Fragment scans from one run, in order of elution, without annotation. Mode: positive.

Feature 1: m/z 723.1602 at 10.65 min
peak_mz	Abund
81.029	172
87.043	241
101.095	101
115.073	105
139.072	132
175.132	110
200.119	174
345.226	110
649.411	124
685.435	1000
686.440	645
709.483	122
709.815	99
720.473	128
721.502	375
721.602	142
723.168	543

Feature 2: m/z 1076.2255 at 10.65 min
peak_mz	Abund
87.044	116
88.049	37
203.134	33
261.169	40
331.201	26
372.245	34
397.112	41
399.234	32
426.017	29
509.310	29
596.977	39
598.828	29
649.407	26
690.464	37
759.858	31
772.893	27
821.869	38
823.453	34
864.576	29
901.451	30
901.570	32
906.231	31
989.192	37
996.966	30
1043.016	31
1047.738	39
1052.699	76
1053.235	48
1055.230	27
1073.243	191
1073.400	33
1073.473	30
1073.739	215
1074.254	191
1074.573	30
1076.225	1000

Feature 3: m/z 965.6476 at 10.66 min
peak_mz	Abund
81.030	224
99.079	224
132.987	217
157.122	266
162.107	252
186.993	210
226.954	357
246.979	196
308.889	175
339.106	189
355.255	252
365.088	217
505.329	175
563.886	203
582.998	168
747.569	182
757.511	182
764.920	175
826.595	175
839.754	203
849.826	175
914.145	168
921.594	182
925.034	196
936.631	168
938.609	224
941.343	196
942.689	224
943.152	406
946.146	308
961.649	720
962.658	357
962.953	217
963.038	196
963.176	804
963.692	1000

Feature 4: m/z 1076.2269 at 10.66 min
peak_mz	Abund
87.043	50
145.083	24
175.137	27
181.123	22
203.125	25
229.147	28
233.176	34
337.102	28
346.226	30
351.195	20
360.224	20
436.025	22
457.279	22
476.310	22
764.498	23
834.596	23
878.575	24
905.475	26
989.602	25
1012.053	27
1048.711	27
1052.692	27
1053.209	47
1054.241	21
1071.625	27
1073.097	44
1073.244	180
1073.395	35
1073.622	27
1073.748	239
1073.991	24
1074.195	34
1074.254	148
1074.404	25
1074.604	22
1076.221	1000

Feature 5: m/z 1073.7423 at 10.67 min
peak_mz	Abund
87.045	216
99.083	167
157.119	89
160.973	106
186.127	89
200.120	114
226.949	114
261.168	121
312.985	89
341.194	149
356.127	160
475.291	124
591.355	89
702.879	114
706.492	110
735.400	103
778.565	92
802.876	99
803.825	99
815.036	92
821.262	163
880.266	114
937.007	103
1000.706	117
1016.370	110
1052.714	216
1053.223	117
1053.731	280
1068.365	103
1070.781	121
1071.253	153
1073.750	1000

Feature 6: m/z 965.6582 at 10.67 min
peak_mz	Abund
81.035	110
108.087	73
178.118	90
200.957	73
212.963	76
215.166	126
226.952	118
232.021	79
289.849	67
338.124	95
360.200	90
452.800	70
471.286	76
485.038	104
527.333	84
615.417	90
627.015	76
742.885	76
765.499	73
821.560	138
879.609	70
906.212	73
942.648	149
943.671	152
944.144	90
960.622	79
961.162	205
961.622	101
962.157	98
962.556	81
962.679	211
962.806	104
962.992	79
963.169	320
963.688	213
965.662	1000

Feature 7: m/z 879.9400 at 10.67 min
peak_mz	Abund
87.044	1000
170.115	382
203.131	449
217.095	326
226.952	809
227.121	348
267.104	326
301.018	314
415.233	326
457.241	360
470.810	371
495.334	460
528.829	416
560.529	348
744.849	326
765.545	326
820.477	404
821.875	832
822.061	326
822.195	820
845.081	337
856.242	404
860.930	562
861.279	663
864.282	337
876.644	696
876.960	584
877.137	652
877.279	360
877.564	337
877.758	404
877.928	629
877.976	449
878.188	337
878.271	989

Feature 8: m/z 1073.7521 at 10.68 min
peak_mz	Abund
81.032	115
87.043	566
101.070	102
115.073	124
117.093	305
203.124	159
261.173	195
316.933	102
399.235	97
417.229	102
424.322	102
456.946	106
527.829	142
544.705	102
705.801	128
730.921	124
777.533	97
815.519	146
824.577	115
864.599	111
875.118	97
895.105	97
934.885	111
940.631	164
1003.161	115
1036.671	111
1052.712	354
1053.721	319
1066.117	142
1068.669	102
1070.755	283
1071.246	186
1071.776	146
1073.748	1000

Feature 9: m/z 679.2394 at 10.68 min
peak_mz	Abund
162.999	21
203.038	20
243.098	22
278.977	21
313.211	30
320.053	21
337.107	375
338.103	143
343.119	24
357.250	21
358.956	20
360.703	23
365.135	1000
366.135	176
367.152	21
371.236	21
383.159	22
417.249	26
439.203	37
474.343	28
517.195	22
551.338	51
551.690	25
573.352	22
585.394	31
607.376	28
613.910	29
631.404	69
641.438	31
647.435	21
663.446	25
675.455	42
676.081	28
676.331	27
677.409	503

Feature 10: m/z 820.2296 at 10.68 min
peak_mz	Abund
87.043	326
101.096	210
175.136	155
200.105	189
233.172	163
276.844	159
311.186	159
346.793	163
353.893	155
364.975	146
417.236	163
452.287	223
533.344	163
554.367	163
764.501	155
765.485	180
785.027	206
791.220	155
792.844	180
797.536	215
806.194	215
816.056	498
816.557	313
816.861	146
817.060	266
817.659	172
817.864	240
818.249	271
818.580	279
820.225	1000

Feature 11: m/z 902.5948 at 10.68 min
peak_mz	Abund
81.031	88
87.041	134
115.074	103
203.131	177
208.102	103
226.952	145
306.212	103
451.240	94
538.855	103
559.516	442
560.531	162
717.903	94
719.743	100
796.552	108
815.062	103
822.248	94
844.708	114
878.548	97
879.106	105
879.605	154
880.263	219
898.307	137
898.973	97
899.022	111
899.118	225
899.267	219
899.620	971
899.733	159
899.868	108
899.949	894
900.114	97
900.220	134
900.286	926
900.630	1000
900.950	177
901.010	131

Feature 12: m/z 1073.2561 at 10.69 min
peak_mz	Abund
87.040	553
157.122	395
203.126	1000
204.131	360
229.117	246
314.163	228
343.206	246
388.247	254
399.237	263
461.308	237
488.339	263
533.328	307
591.359	237
619.917	281
659.406	298
689.476	281
704.465	237
725.483	281
725.779	290
734.490	333
805.533	254
894.518	219
902.901	254
945.158	272
975.235	377
977.337	246
988.691	325
990.684	246
1030.239	246
1038.877	228
1052.704	430
1053.214	658
1053.701	351
1068.185	219
1069.188	263
1071.278	369

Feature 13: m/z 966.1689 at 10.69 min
peak_mz	Abund
117.095	116
166.872	145
186.119	141
226.956	194
309.124	107
328.907	124
337.105	107
359.024	128
379.997	116
386.964	145
428.318	103
543.350	124
643.466	107
680.701	103
784.373	107
816.557	103
828.923	107
855.689	116
863.581	194
864.593	215
896.991	169
903.111	141
908.955	99
921.625	128
931.617	169
942.664	235
943.177	194
943.660	211
953.619	120
962.132	165
962.665	231
963.177	401
963.597	107
963.674	434
964.196	273
966.164	1000

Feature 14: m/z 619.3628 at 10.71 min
peak_mz	Abund
158.009	27
162.009	33
183.068	29
216.923	40
219.058	34
226.942	30
243.952	42
253.004	42
255.163	38
300.943	28
306.205	37
334.170	29
337.091	59
344.220	30
347.211	31
371.138	28
383.011	60
393.167	36
401.016	28
406.831	28
449.975	38
450.965	41
527.353	55
550.986	35
573.364	65
579.019	31
580.984	28
605.666	31
615.563	59
615.606	44
615.897	45
616.452	36
616.582	191
617.404	108
617.490	30
619.364	1000

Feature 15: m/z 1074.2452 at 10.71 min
peak_mz	Abund
87.044	1000
99.085	245
200.126	209
203.125	345
255.166	367
273.189	223
276.952	252
400.806	230
415.212	201
503.327	194
596.386	252
724.983	266
729.003	201
899.953	223
984.939	194
985.804	187
989.686	180
1038.943	237
1052.744	417
1053.224	338
1053.642	194
1053.713	403
1053.759	259
1065.849	187
1066.610	180
1069.333	187
1071.261	431
1074.254	820

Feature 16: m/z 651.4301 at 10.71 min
peak_mz	Abund
337.032	27
337.105	1000
338.107	204
339.108	32
486.277	21
648.099	40
648.373	20
648.442	126
648.759	25
649.120	30
649.407	50
649.476	21
651.438	105

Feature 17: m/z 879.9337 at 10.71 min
peak_mz	Abund
89.058	64
123.039	68
158.968	58
213.108	60
287.190	96
315.213	96
337.104	82
353.897	60
354.238	104
385.023	78
399.229	74
417.243	62
443.284	62
452.287	84
492.543	66
568.390	70
637.424	86
741.516	60
814.676	62
821.896	108
825.846	64
844.565	66
845.260	72
859.231	62
861.214	66
861.919	78
865.252	78
873.455	70
874.928	78
876.275	60
876.350	60
876.615	112
877.130	72
877.949	181
878.270	402
879.928	1000

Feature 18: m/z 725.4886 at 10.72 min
peak_mz	Abund
81.030	60
87.044	185
145.084	42
175.133	40
186.124	34
200.122	67
203.126	50
229.144	23
233.176	30
257.162	24
258.166	32
287.185	51
315.203	26
315.873	26
345.229	35
429.281	24
685.444	266
686.440	123
687.446	26
721.518	26
722.180	31
722.516	46
722.855	35
723.167	312
723.496	324
723.829	160
725.489	1000

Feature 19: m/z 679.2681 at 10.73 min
peak_mz	Abund
81.072	35
142.973	34
157.127	32
158.964	86
161.073	32
228.813	39
305.876	32
307.706	51
322.221	52
337.027	38
337.105	673
338.107	144
362.931	36
365.068	35
365.136	1000
366.139	237
380.249	60
394.771	51
475.008	42
487.324	32
495.251	33
495.370	31
507.008	35
551.328	112
603.064	42
607.381	39
631.420	91
632.409	48
649.422	31
652.443	33
666.780	36
675.458	68
676.453	94
676.949	57
677.407	439
677.494	31

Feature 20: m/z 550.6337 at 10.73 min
peak_mz	Abund
87.043	32
144.997	39
158.961	30
216.938	42
219.058	25
233.165	32
254.291	35
270.318	23
282.275	48
284.141	23
298.348	81
299.359	25
313.020	34
321.194	38
337.098	80
351.004	23
352.971	24
367.115	29
371.094	29
385.049	27
413.114	23
417.160	24
482.966	29
485.251	24
502.295	27
505.103	23
508.565	30
512.036	23
530.000	30
530.961	25
547.422	23
548.613	40
550.630	1000

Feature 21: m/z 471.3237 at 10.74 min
peak_mz	Abund
180.987	94
200.954	214
216.103	141
239.154	162
255.753	177
259.056	167
269.088	146
293.028	94
308.124	125
310.826	182
337.103	1000
338.107	109
391.161	89
410.967	125
444.369	99
446.995	99
453.245	99
466.968	83
468.545	162
469.303	406
469.397	130

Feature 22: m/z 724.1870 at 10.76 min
peak_mz	Abund
81.033	135
87.043	567
200.119	187
226.951	128
305.871	133
337.100	151
374.243	140
391.238	117
417.250	151
516.357	131
633.034	142
661.445	153
685.439	1000
686.442	268
704.983	117
705.450	117
709.504	196
721.507	257
721.829	124
722.515	221

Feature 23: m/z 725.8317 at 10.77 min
peak_mz	Abund
81.031	37
87.043	103
117.092	73
175.133	81
186.118	30
200.123	44
203.127	32
215.144	55
229.142	32
233.177	29
244.165	27
258.163	32
313.199	26
373.245	36
685.432	304
686.441	158
687.444	52
718.501	32
722.513	29
723.162	150
723.495	157
723.832	165
724.174	184
725.830	1000

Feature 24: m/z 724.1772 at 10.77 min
peak_mz	Abund
87.042	612
175.130	170
186.121	175
200.124	136
203.129	172
229.153	146
261.168	162
313.191	195
371.237	306
389.266	149
467.811	141
685.443	1000
686.436	661
687.445	188
718.486	152
720.496	139
720.925	167
721.496	265
721.679	157
722.517	157

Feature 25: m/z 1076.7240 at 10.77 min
peak_mz	Abund
81.034	41
145.092	44
233.188	55
298.220	47
319.214	59
327.109	53
337.102	37
342.024	53
356.249	37
364.220	41
444.835	37
725.832	43
735.488	41
792.018	38
860.900	50
861.260	64
881.604	52
937.951	44
1022.978	46
1024.203	38
1026.189	49
1026.907	40
1035.019	40
1046.698	41
1052.733	89
1053.189	41
1067.696	47
1072.033	49
1073.173	49
1073.232	127
1073.773	120
1074.263	219
1074.336	72
1074.759	154
1075.165	46
1076.730	1000

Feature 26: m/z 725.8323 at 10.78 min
peak_mz	Abund
81.033	63
87.044	161
99.080	64
117.092	101
157.120	46
200.123	35
203.124	43
215.148	45
233.177	33
244.171	32
258.163	48
295.857	39
337.098	35
341.200	34
509.324	34
685.433	226
686.424	64
686.446	79
687.441	35
722.493	35
723.155	129
723.505	146
723.736	43
723.795	35
723.844	90
724.170	153
725.830	1000

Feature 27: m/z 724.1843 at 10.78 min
peak_mz	Abund
81.031	241
87.045	544
117.090	154
175.131	337
203.127	164
215.147	152
229.149	173
233.176	186
329.198	123
346.229	137
409.268	133
685.436	1000
686.440	376
687.437	135
709.817	176
717.182	128
721.447	140
721.509	253
722.174	210
722.503	161
724.174	598

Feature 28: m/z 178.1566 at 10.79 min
peak_mz	Abund
135.104	45
136.110	41
149.081	37
150.101	89
178.159	1000

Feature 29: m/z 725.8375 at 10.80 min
peak_mz	Abund
81.032	27
87.044	75
117.089	52
175.137	51
186.121	29
200.127	26
215.142	29
233.172	32
287.180	50
337.103	44
399.237	29
402.941	26
417.248	34
609.399	29
612.407	25
685.434	315
686.440	141
691.800	26
718.171	26
722.514	34
723.163	124
723.496	99
723.845	120
724.181	99
725.830	1000

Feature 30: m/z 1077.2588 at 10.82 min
peak_mz	Abund
87.043	129
117.091	106
157.124	46
186.122	69
200.946	60
203.134	75
310.969	54
420.893	50
487.359	46
598.967	52
698.988	46
718.972	66
787.504	54
816.553	85
864.073	56
889.463	46
908.314	52
911.582	48
967.632	71
990.181	60
995.177	77
1047.687	48
1047.745	54
1049.505	50
1052.717	106
1068.379	60
1073.063	50
1073.229	81
1073.509	52
1073.740	116
1073.804	58
1074.260	235
1074.764	172
1075.040	81
1075.722	1000
1077.247	960

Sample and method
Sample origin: Homo sapiens
Mass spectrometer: maXis
Material: feces
Data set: Danone fermentation study
